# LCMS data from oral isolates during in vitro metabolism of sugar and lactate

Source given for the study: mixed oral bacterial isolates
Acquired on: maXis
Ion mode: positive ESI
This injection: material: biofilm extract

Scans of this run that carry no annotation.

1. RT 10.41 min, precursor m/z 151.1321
[151.130 23 / 148.112 6 / 136.108 19 / 135.104 100 / 134.096 37 / 120.080 15]

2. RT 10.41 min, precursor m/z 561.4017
[561.401 100 / 559.437 17 / 534.396 13 / 524.145 13 / 514.959 13 / 513.285 16 / 494.819 13 / 469.864 12 / 408.219 13 / 385.164 12 / 375.199 13 / 336.164 12 / 333.222 13 / 319.130 14 / 314.102 13 / 303.245 13 / 284.148 13 / 283.210 11 / 270.308 15 / 248.975 16 / 241.099 17 / 221.136 12 / 217.101 15 / 204.144 11 / 185.126 12 / 165.087 11 / 139.053 12 / 104.102 12]

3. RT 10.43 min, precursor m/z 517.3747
[517.370 100 / 515.379 11 / 501.336 7 / 491.990 7 / 473.157 7 / 443.272 8 / 438.191 7 / 424.482 11 / 421.212 9 / 413.783 9 / 403.228 7 / 400.969 9 / 393.899 9 / 369.351 8 / 349.191 7 / 334.146 6 / 327.226 8 / 326.219 8 / 302.099 7 / 293.282 8 / 293.139 7 / 285.169 8 / 240.099 8 / 221.041 7 / 177.115 8 / 175.066 8 / 147.122 7 / 143.016 7]

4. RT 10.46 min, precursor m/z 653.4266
[653.421 100 / 650.437 10 / 628.891 14 / 623.289 11 / 579.781 10 / 535.146 10 / 534.382 10 / 509.464 11 / 477.274 11 / 468.295 10 / 407.106 10 / 384.262 11 / 382.824 10 / 353.248 11 / 349.274 21 / 337.205 11 / 328.226 13 / 328.181 11 / 327.229 21 / 325.228 10 / 298.069 14 / 281.227 10 / 214.099 10 / 166.096 12 / 156.132 10 / 156.080 11 / 107.966 12 / 104.103 15]

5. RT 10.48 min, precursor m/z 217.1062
[217.103 100 / 213.089 12 / 205.052 8 / 196.006 10 / 194.014 11 / 187.126 11 / 186.121 13 / 182.164 9 / 177.009 10 / 174.937 8 / 163.809 7 / 135.115 11 / 125.090 10 / 107.083 10]

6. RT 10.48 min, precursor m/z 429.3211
[429.318 100 / 427.813 8 / 427.213 7 / 427.151 8 / 426.314 10 / 413.281 8 / 410.377 7 / 407.205 16 / 406.805 9 / 390.203 10 / 389.202 10 / 373.178 7 / 369.114 7 / 343.745 10 / 340.193 8 / 337.223 8 / 331.220 8 / 320.860 8 / 291.165 7 / 251.127 8 / 233.186 9 / 231.170 9 / 228.981 9 / 221.059 8 / 180.957 7 / 176.150 10 / 168.974 8 / 136.925 7]

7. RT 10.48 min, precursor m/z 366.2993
[366.295 51 / 346.240 9 / 345.663 10 / 341.237 6 / 338.683 10 / 337.214 10 / 333.215 6 / 328.235 23 / 327.228 100 / 326.217 8 / 325.219 15 / 324.193 6 / 323.196 10 / 322.184 8 / 322.038 6 / 305.245 8 / 292.985 9 / 283.280 6 / 268.107 7 / 266.841 6 / 252.909 8 / 247.175 5 / 226.911 12 / 184.071 6 / 158.063 9 / 140.021 8 / 120.916 7 / 110.009 9]

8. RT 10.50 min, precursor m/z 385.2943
[385.291 100 / 383.225 9 / 372.079 7 / 367.338 6 / 363.780 8 / 353.331 7 / 348.283 10 / 346.244 8 / 345.138 8 / 344.129 7 / 343.228 7 / 341.204 7 / 334.088 7 / 330.152 7 / 328.238 12 / 327.230 30 / 325.214 10 / 308.900 6 / 273.153 7 / 260.247 6 / 250.251 7 / 215.090 8 / 211.848 8 / 209.013 10 / 179.035 8 / 172.111 8 / 144.996 10 / 131.092 7]

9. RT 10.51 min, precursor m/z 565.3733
[565.370 100 / 563.342 10 / 540.792 14 / 510.286 12 / 500.413 11 / 497.306 10 / 478.235 17 / 477.992 11 / 471.263 12 / 465.233 11 / 425.214 13 / 423.207 13 / 394.872 10 / 341.207 12 / 327.225 18 / 315.153 15 / 313.213 11 / 302.362 10 / 284.259 14 / 283.216 14 / 278.859 15 / 240.263 10 / 239.270 11 / 184.076 12 / 171.060 13 / 165.090 11 / 163.018 11 / 140.067 12]

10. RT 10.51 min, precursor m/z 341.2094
[341.210 100 / 339.191 19 / 327.741 23 / 326.223 26 / 325.863 23 / 324.206 23 / 323.211 28 / 322.320 15 / 318.199 24 / 311.118 21 / 310.735 23 / 308.190 21 / 304.682 19 / 299.232 25 / 299.201 19 / 290.168 29 / 289.162 29 / 254.250 34 / 243.205 16 / 226.249 20 / 222.018 21 / 210.980 31 / 207.104 22 / 184.071 20 / 156.974 20 / 145.073 20 / 106.087 19 / 104.108 28]

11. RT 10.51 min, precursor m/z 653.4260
[653.421 100 / 651.866 13 / 650.458 12 / 628.707 16 / 609.199 13 / 599.275 16 / 557.163 13 / 540.024 12 / 537.760 15 / 516.622 12 / 455.332 12 / 445.840 12 / 369.841 13 / 364.293 13 / 348.302 13 / 346.274 12 / 327.231 21 / 325.211 17 / 316.200 13 / 280.900 12 / 231.076 12 / 192.956 18 / 180.955 13 / 171.059 13 / 166.050 12 / 132.986 14 / 125.135 14 / 111.040 13]

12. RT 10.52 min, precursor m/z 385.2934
[385.291 100 / 383.315 8 / 383.260 8 / 383.217 7 / 366.100 8 / 364.772 10 / 360.232 9 / 355.256 8 / 354.109 9 / 349.282 8 / 348.293 9 / 345.119 8 / 343.008 8 / 330.225 9 / 328.235 16 / 327.225 39 / 323.196 11 / 318.217 11 / 303.228 9 / 289.883 9 / 281.234 7 / 227.133 9 / 197.142 8 / 196.124 8 / 181.027 7 / 180.958 8 / 156.092 9 / 147.062 10]

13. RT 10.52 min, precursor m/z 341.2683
[341.264 100 / 339.350 5 / 339.223 6 / 326.305 6 / 323.211 5 / 322.349 5 / 319.130 6 / 313.686 9 / 311.153 5 / 305.210 8 / 305.182 7 / 301.145 5 / 298.268 5 / 298.183 7 / 296.176 9 / 295.689 7 / 285.152 6 / 267.053 8 / 256.900 6 / 254.929 6 / 251.206 5 / 238.935 5 / 238.892 5 / 223.114 7 / 215.040 7 / 181.990 7 / 163.075 6 / 144.991 7]

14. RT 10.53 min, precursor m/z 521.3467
[521.344 100 / 519.485 6 / 500.017 7 / 498.709 10 / 485.483 9 / 479.315 6 / 461.280 7 / 461.229 7 / 430.229 6 / 422.230 7 / 415.217 8 / 385.183 7 / 381.186 7 / 380.173 8 / 368.185 8 / 356.886 7 / 355.080 6 / 337.274 8 / 327.223 7 / 325.274 6 / 273.307 6 / 269.151 8 / 243.115 7 / 215.087 7 / 185.077 8 / 184.076 14 / 171.063 6 / 135.004 8]

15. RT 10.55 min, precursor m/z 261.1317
[261.130 100 / 259.286 16 / 259.118 4 / 258.283 8 / 250.992 7 / 239.905 9 / 207.141 7 / 206.943 9 / 201.161 8 / 192.084 13 / 191.043 6 / 175.150 13 / 171.117 13 / 165.174 10 / 162.099 6 / 146.956 8 / 142.158 10 / 116.055 7]

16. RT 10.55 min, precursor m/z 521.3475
[521.344 100 / 516.953 8 / 499.167 7 / 480.366 10 / 460.353 8 / 436.053 10 / 435.222 7 / 423.224 7 / 422.227 9 / 419.078 8 / 415.850 7 / 414.293 8 / 410.498 7 / 399.254 7 / 380.161 7 / 355.312 7 / 325.210 9 / 310.206 8 / 309.186 7 / 297.238 9 / 290.958 7 / 276.928 7 / 203.176 7 / 185.985 8 / 184.075 23 / 174.106 8 / 167.039 9 / 95.083 7]

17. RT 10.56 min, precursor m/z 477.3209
[477.318 100 / 475.799 13 / 475.321 17 / 459.529 14 / 455.234 11 / 452.949 10 / 440.146 11 / 439.133 14 / 433.267 10 / 432.176 12 / 431.836 11 / 431.278 11 / 421.254 10 / 413.151 10 / 410.373 14 / 407.202 9 / 381.031 10 / 340.164 12 / 293.295 9 / 243.122 11 / 238.978 11 / 219.131 12 / 214.090 11 / 194.988 10 / 177.020 9 / 173.130 11 / 173.073 11 / 111.041 12]

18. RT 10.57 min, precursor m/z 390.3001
[388.220 51 / 383.015 41 / 379.258 92 / 370.258 62 / 360.006 47 / 356.213 58 / 352.224 55 / 347.270 53 / 347.219 60 / 346.248 62 / 330.995 80 / 329.237 100 / 324.905 74 / 312.203 51 / 310.935 60 / 285.949 78 / 282.848 49 / 271.173 66 / 247.244 60 / 240.102 52 / 237.930 68 / 229.925 45 / 215.014 46 / 212.973 61 / 185.952 54 / 180.955 49 / 135.122 47 / 135.085 61]

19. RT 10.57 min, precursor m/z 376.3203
[376.318 100 / 374.348 9 / 374.301 10 / 374.262 12 / 367.762 8 / 357.202 8 / 356.164 9 / 341.127 10 / 339.779 6 / 338.848 8 / 337.896 6 / 335.107 11 / 315.221 11 / 311.160 11 / 309.964 6 / 292.910 10 / 282.099 7 / 280.790 9 / 271.160 8 / 253.137 9 / 202.958 11 / 196.098 7 / 182.982 10 / 182.081 11 / 168.000 17 / 163.137 8 / 160.915 10]

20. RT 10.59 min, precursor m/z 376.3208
[376.318 100 / 374.366 5 / 373.224 3 / 369.267 3 / 364.054 5 / 359.270 5 / 357.236 4 / 355.815 3 / 353.196 3 / 339.101 3 / 338.200 5 / 312.907 4 / 309.199 5 / 290.283 4 / 278.248 4 / 264.127 4 / 263.125 5 / 241.069 4 / 240.065 4 / 234.075 4 / 212.155 4 / 195.096 3 / 182.084 5 / 180.963 4 / 172.115 4 / 159.007 4 / 154.065 4 / 117.054 6]

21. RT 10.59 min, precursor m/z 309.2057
[309.202 100 / 297.118 9 / 286.907 11 / 286.161 9 / 265.967 8 / 265.257 8 / 260.935 9 / 251.089 9 / 250.154 11 / 247.135 9 / 236.049 10 / 222.161 8 / 221.151 21 / 206.926 9 / 200.859 9 / 188.919 9 / 185.147 9 / 184.071 11 / 167.093 11 / 152.152 10 / 151.147 9 / 149.133 10 / 136.930 11 / 135.124 10 / 114.920 15 / 108.088 9 / 95.081 9 / 91.057 11]

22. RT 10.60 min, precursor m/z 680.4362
[680.426 44 / 678.524 17 / 677.522 16 / 677.448 16 / 677.397 18 / 645.889 16 / 639.320 16 / 638.158 18 / 611.993 20 / 562.342 14 / 458.851 22 / 443.104 13 / 440.142 14 / 377.316 32 / 376.318 100 / 375.241 19 / 370.254 15 / 365.144 20 / 361.268 17 / 333.197 14 / 328.233 18 / 327.225 20 / 306.129 16 / 299.838 14 / 288.929 17 / 269.158 19 / 231.209 13 / 184.073 22]

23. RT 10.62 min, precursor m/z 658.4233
[658.416 100 / 655.431 10 / 640.161 10 / 639.375 11 / 635.632 11 / 617.183 15 / 616.185 27 / 574.126 11 / 543.192 10 / 467.219 10 / 435.093 10 / 393.078 12 / 374.929 10 / 372.282 11 / 365.137 11 / 363.135 10 / 350.281 10 / 339.669 15 / 339.189 10 / 337.108 12 / 328.235 13 / 327.235 10 / 325.215 11 / 303.211 12 / 299.194 10 / 295.156 10 / 274.918 10 / 235.102 11]

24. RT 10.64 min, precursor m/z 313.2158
[313.212 100 / 311.239 9 / 300.672 13 / 297.180 9 / 290.168 11 / 273.149 8 / 272.301 9 / 271.022 12 / 270.138 10 / 268.300 8 / 255.241 11 / 254.932 8 / 240.195 7 / 234.943 8 / 233.071 10 / 217.927 8 / 193.197 9 / 193.097 8 / 187.004 8 / 182.968 9 / 174.032 8 / 165.943 9 / 153.128 7 / 151.010 10 / 149.062 12 / 143.088 9 / 125.028 10 / 112.995 11]

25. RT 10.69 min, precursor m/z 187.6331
[179.127 73 / 174.122 65 / 173.107 75 / 171.902 29 / 170.072 65 / 156.122 55 / 155.099 75 / 149.975 100 / 149.120 84 / 145.951 48 / 119.979 74 / 118.013 46 / 111.971 66 / 110.049 69 / 106.902 51 / 105.937 50 / 100.004 66 / 97.989 54]

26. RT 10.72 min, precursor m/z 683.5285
[683.521 100 / 665.524 6 / 638.520 6 / 637.516 26 / 631.310 7 / 624.562 6 / 622.544 6 / 594.475 7 / 534.916 6 / 403.256 12 / 402.253 5 / 387.247 9 / 386.242 16 / 385.248 18 / 384.242 36 / 383.243 7 / 382.229 11 / 374.262 10 / 357.244 8 / 356.246 71 / 344.246 8 / 339.237 21 / 338.236 97 / 338.127 7 / 326.235 19 / 322.274 11 / 308.227 12 / 248.100 5]

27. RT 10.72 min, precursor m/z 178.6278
[171.149 75 / 170.127 100 / 169.026 33 / 134.103 49 / 133.078 48 / 118.019 73 / 97.991 74]

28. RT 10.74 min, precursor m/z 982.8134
[688.502 7 / 687.512 9 / 685.535 18 / 684.526 74 / 683.522 100 / 679.479 7 / 667.188 6 / 638.523 14 / 637.512 19 / 625.511 6 / 619.511 10 / 590.367 6 / 572.347 6 / 428.951 6 / 407.242 6 / 402.255 15 / 397.355 7 / 388.256 7 / 385.242 28 / 384.240 79 / 383.225 7 / 380.230 7 / 379.266 7 / 358.244 6 / 356.248 33 / 339.239 12 / 338.234 32 / 224.138 6]

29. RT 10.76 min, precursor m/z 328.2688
[326.389 48 / 326.316 74 / 326.221 94 / 317.139 61 / 315.684 76 / 311.300 54 / 311.079 43 / 310.299 73 / 308.309 55 / 303.176 52 / 293.282 48 / 291.264 65 / 287.196 58 / 287.152 67 / 286.315 69 / 285.274 100 / 271.245 58 / 269.066 55 / 267.212 51 / 203.184 45 / 197.103 71 / 184.022 43 / 143.107 64 / 131.101 59 / 123.119 55 / 121.098 57 / 111.116 45 / 95.089 65]

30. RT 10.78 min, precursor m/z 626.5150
[624.034 6 / 623.028 18 / 541.008 3 / 366.237 4 / 330.242 4 / 329.244 21 / 328.231 16 / 327.228 100 / 326.218 5 / 325.213 22 / 324.277 14 / 323.275 40 / 322.271 66 / 316.947 3]

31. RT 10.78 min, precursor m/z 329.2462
[329.244 39 / 327.349 11 / 327.289 8 / 327.228 100 / 311.219 9 / 308.232 6 / 302.089 7 / 298.677 7 / 296.124 6 / 287.314 11 / 286.313 10 / 282.269 6 / 279.062 6 / 261.131 6 / 258.149 7 / 237.225 6 / 216.183 6 / 201.164 8 / 184.885 7 / 175.150 6 / 172.111 6 / 140.139 6 / 136.930 6 / 126.976 8 / 125.094 7 / 115.961 8 / 97.987 6 / 93.066 6]

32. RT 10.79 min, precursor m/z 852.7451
[850.700 7 / 819.353 7 / 808.068 7 / 800.403 11 / 746.252 8 / 736.110 7 / 723.566 9 / 663.887 8 / 657.395 8 / 644.003 8 / 562.045 7 / 554.464 41 / 553.456 91 / 553.397 12 / 467.262 7 / 441.886 8 / 388.279 8 / 366.297 8 / 339.181 7 / 327.226 7 / 325.260 7 / 324.286 10 / 323.277 35 / 323.232 8 / 323.196 9 / 322.272 100 / 297.173 8 / 226.953 7]

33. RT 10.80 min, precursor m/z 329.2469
[329.244 91 / 327.230 100 / 311.324 12 / 311.296 9 / 310.314 11 / 310.220 7 / 301.035 8 / 293.906 8 / 287.256 9 / 283.247 7 / 276.952 9 / 275.275 7 / 267.840 8 / 255.782 8 / 254.126 9 / 235.963 7 / 224.132 11 / 215.180 8 / 203.883 9 / 201.167 10 / 193.103 10 / 174.040 10 / 159.118 11 / 157.096 9 / 153.160 11 / 119.964 7 / 97.991 8 / 97.069 14]

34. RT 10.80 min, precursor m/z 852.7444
[840.775 6 / 820.471 6 / 809.437 7 / 778.984 6 / 719.456 7 / 710.977 5 / 675.340 5 / 660.466 6 / 655.453 6 / 558.912 5 / 555.465 16 / 555.318 7 / 554.461 23 / 553.514 6 / 553.456 100 / 520.016 5 / 475.410 6 / 467.253 7 / 449.837 7 / 444.689 9 / 386.254 5 / 328.231 6 / 325.210 14 / 323.274 31 / 322.269 85 / 270.983 10 / 256.081 7 / 165.922 7]

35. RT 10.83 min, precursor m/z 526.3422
[526.339 100 / 524.604 12 / 524.382 19 / 523.831 18 / 489.798 12 / 487.273 21 / 484.221 13 / 466.311 12 / 435.263 14 / 423.207 14 / 379.258 15 / 377.191 12 / 376.314 12 / 365.236 15 / 329.258 13 / 327.226 13 / 315.185 13 / 301.090 12 / 278.072 13 / 217.032 16 / 211.087 13 / 184.073 24 / 176.060 14 / 173.081 13 / 162.949 12 / 133.089 14 / 107.052 13 / 105.107 14]

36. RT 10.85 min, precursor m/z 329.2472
[329.244 100 / 327.385 4 / 327.227 71 / 325.712 3 / 318.157 3 / 314.264 5 / 313.213 6 / 311.286 4 / 310.107 6 / 307.774 7 / 299.886 4 / 298.165 6 / 297.183 5 / 288.317 4 / 288.225 7 / 287.310 5 / 287.236 6 / 286.299 6 / 286.178 4 / 279.231 5 / 272.245 3 / 270.315 5 / 268.300 5 / 236.236 4 / 214.168 5 / 201.161 8 / 182.955 5 / 124.997 5]

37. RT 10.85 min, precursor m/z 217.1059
[217.103 100 / 213.040 11 / 204.031 7 / 186.131 5 / 186.069 15 / 184.063 7 / 183.130 9 / 159.009 11 / 157.051 10 / 152.075 10 / 134.930 10 / 97.997 7 / 91.051 8]

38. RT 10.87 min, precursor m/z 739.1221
[739.113 46 / 735.867 4 / 694.134 4 / 535.506 4 / 442.300 6 / 435.222 4 / 433.318 5 / 422.030 7 / 421.028 10 / 419.029 8 / 417.817 5 / 404.032 5 / 403.021 21 / 402.017 5 / 401.020 30 / 385.219 4 / 380.953 5 / 323.107 4 / 270.056 4 / 265.964 5 / 256.941 5 / 209.047 4 / 174.137 4 / 174.111 6 / 173.118 13 / 172.115 100 / 116.052 31 / 95.085 4]

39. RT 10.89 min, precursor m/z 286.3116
[286.310 100 / 284.336 16 / 273.153 7 / 270.233 6 / 269.229 11 / 265.154 6 / 260.132 7 / 250.125 9 / 247.147 7 / 239.237 9 / 231.185 7 / 212.944 7 / 208.125 8 / 188.116 6 / 187.147 7 / 185.129 7 / 183.111 7 / 175.145 7 / 173.133 7 / 173.091 8 / 171.117 7 / 163.145 7 / 145.101 7 / 131.090 9 / 121.109 9 / 107.967 7 / 105.072 6 / 95.081 6]

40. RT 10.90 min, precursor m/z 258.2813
[258.280 100 / 256.262 23 / 256.141 29 / 246.047 25 / 241.158 25 / 239.003 25 / 225.042 10 / 223.162 14 / 219.110 16 / 217.088 18 / 215.081 22 / 213.136 17 / 212.088 22 / 190.131 15 / 183.117 18 / 177.158 28 / 177.036 15 / 160.076 21 / 156.969 20 / 149.130 13 / 147.093 18 / 145.985 26 / 145.121 18 / 123.115 22 / 123.064 20 / 102.927 22]

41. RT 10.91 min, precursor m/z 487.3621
[487.359 100 / 485.297 12 / 485.216 7 / 470.321 8 / 469.340 14 / 468.230 8 / 450.272 8 / 446.362 11 / 443.347 9 / 371.895 9 / 353.196 8 / 352.927 9 / 346.270 10 / 344.258 7 / 337.194 11 / 307.900 10 / 285.159 11 / 256.266 8 / 253.166 10 / 225.170 9 / 218.925 8 / 216.924 7 / 213.162 9 / 193.161 8 / 164.155 9 / 145.999 8 / 144.084 10 / 131.088 12]

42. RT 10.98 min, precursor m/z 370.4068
[370.404 100 / 368.384 6 / 368.342 9 / 348.010 7 / 336.186 7 / 333.280 7 / 331.256 11 / 330.037 7 / 329.244 21 / 329.184 7 / 328.229 12 / 327.228 27 / 326.221 7 / 325.091 7 / 324.334 7 / 320.180 9 / 302.293 7 / 287.266 8 / 276.988 7 / 268.306 8 / 233.226 8 / 230.251 19 / 229.925 7 / 228.229 7 / 212.238 9 / 202.122 7 / 184.203 8 / 131.081 7]

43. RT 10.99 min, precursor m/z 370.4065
[370.402 100 / 368.381 7 / 352.391 8 / 348.986 6 / 338.994 6 / 330.956 6 / 329.243 12 / 329.209 6 / 328.236 9 / 327.228 15 / 323.733 5 / 312.200 6 / 309.246 5 / 294.319 5 / 283.166 6 / 275.199 6 / 273.241 5 / 245.230 5 / 240.099 6 / 230.248 9 / 225.965 6 / 218.195 6 / 202.215 5 / 200.205 5 / 190.894 6 / 165.973 6 / 135.050 6 / 122.993 5]

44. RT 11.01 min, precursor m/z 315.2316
[315.228 100 / 313.242 8 / 295.255 9 / 293.087 6 / 289.904 7 / 285.098 6 / 271.206 10 / 271.140 6 / 268.844 8 / 266.916 7 / 258.178 8 / 247.232 6 / 247.119 9 / 243.215 9 / 239.132 6 / 223.096 8 / 214.035 8 / 212.152 8 / 193.020 8 / 183.090 9 / 182.070 9 / 171.057 10 / 168.956 7 / 164.076 8 / 161.052 7 / 149.060 11 / 131.088 10 / 128.952 6]

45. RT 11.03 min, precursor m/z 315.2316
[315.229 100 / 313.358 16 / 313.227 8 / 313.206 8 / 303.148 11 / 298.069 11 / 297.297 8 / 290.694 12 / 282.249 13 / 276.912 8 / 261.891 8 / 258.059 10 / 253.150 10 / 236.924 13 / 233.190 9 / 195.119 10 / 190.963 10 / 186.156 8 / 178.929 10 / 171.138 11 / 167.096 11 / 165.072 10 / 161.128 10 / 145.104 8 / 135.120 11 / 131.085 9 / 125.001 10 / 120.073 9]

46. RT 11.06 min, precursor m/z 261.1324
[261.131 100 / 259.277 29 / 225.053 9 / 223.182 7 / 219.154 10 / 210.922 9 / 209.113 14 / 206.117 14 / 202.892 5 / 197.128 8 / 183.063 15 / 181.987 11 / 151.037 18 / 116.051 9 / 114.089 10]

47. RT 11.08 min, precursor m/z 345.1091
[345.105 100 / 343.226 1 / 343.188 1 / 341.230 1 / 333.728 1 / 333.073 1 / 329.957 2 / 325.217 2 / 315.214 1 / 305.182 1 / 304.272 1 / 304.220 2 / 304.175 2 / 303.217 1 / 301.204 1 / 295.077 1 / 285.176 1 / 285.112 2 / 280.964 1 / 276.270 1 / 264.033 1 / 208.924 2 / 177.083 2 / 163.073 4 / 157.139 3 / 156.137 27 / 106.044 1 / 105.034 2]

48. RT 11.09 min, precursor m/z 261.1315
[261.130 100 / 259.280 8 / 259.243 7 / 259.170 6 / 259.096 9 / 248.081 7 / 240.133 15 / 236.949 11 / 231.994 6 / 222.182 10 / 220.952 9 / 183.168 5 / 177.948 11 / 171.060 10 / 170.959 11 / 101.948 9]

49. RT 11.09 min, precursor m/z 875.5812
[872.531 6 / 828.036 7 / 788.825 8 / 779.618 7 / 779.056 8 / 750.521 7 / 709.116 6 / 682.865 8 / 643.428 6 / 621.254 8 / 554.476 7 / 554.329 7 / 553.458 11 / 550.456 6 / 539.381 6 / 495.001 8 / 444.224 8 / 414.261 6 / 403.124 7 / 399.130 7 / 388.134 6 / 364.111 6 / 363.116 9 / 347.103 25 / 346.107 15 / 345.104 100 / 157.141 8 / 156.139 15]

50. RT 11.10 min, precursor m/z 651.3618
[558.597 3 / 551.297 3 / 381.155 3 / 348.106 5 / 347.099 11 / 347.048 3 / 346.110 29 / 345.106 100 / 330.245 4 / 329.245 27 / 328.233 9 / 327.229 10 / 227.920 3 / 213.956 3 / 157.144 3 / 156.139 16]

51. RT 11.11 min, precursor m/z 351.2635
[351.260 100 / 349.283 11 / 349.183 18 / 336.244 9 / 335.303 9 / 331.296 8 / 321.138 6 / 320.988 8 / 313.700 8 / 312.196 8 / 310.217 11 / 309.212 11 / 307.223 7 / 306.226 7 / 293.254 8 / 284.172 8 / 268.169 8 / 264.270 9 / 263.249 8 / 262.987 8 / 256.871 7 / 247.100 10 / 241.238 9 / 198.977 7 / 189.158 7 / 171.112 7 / 156.138 9 / 143.991 7]
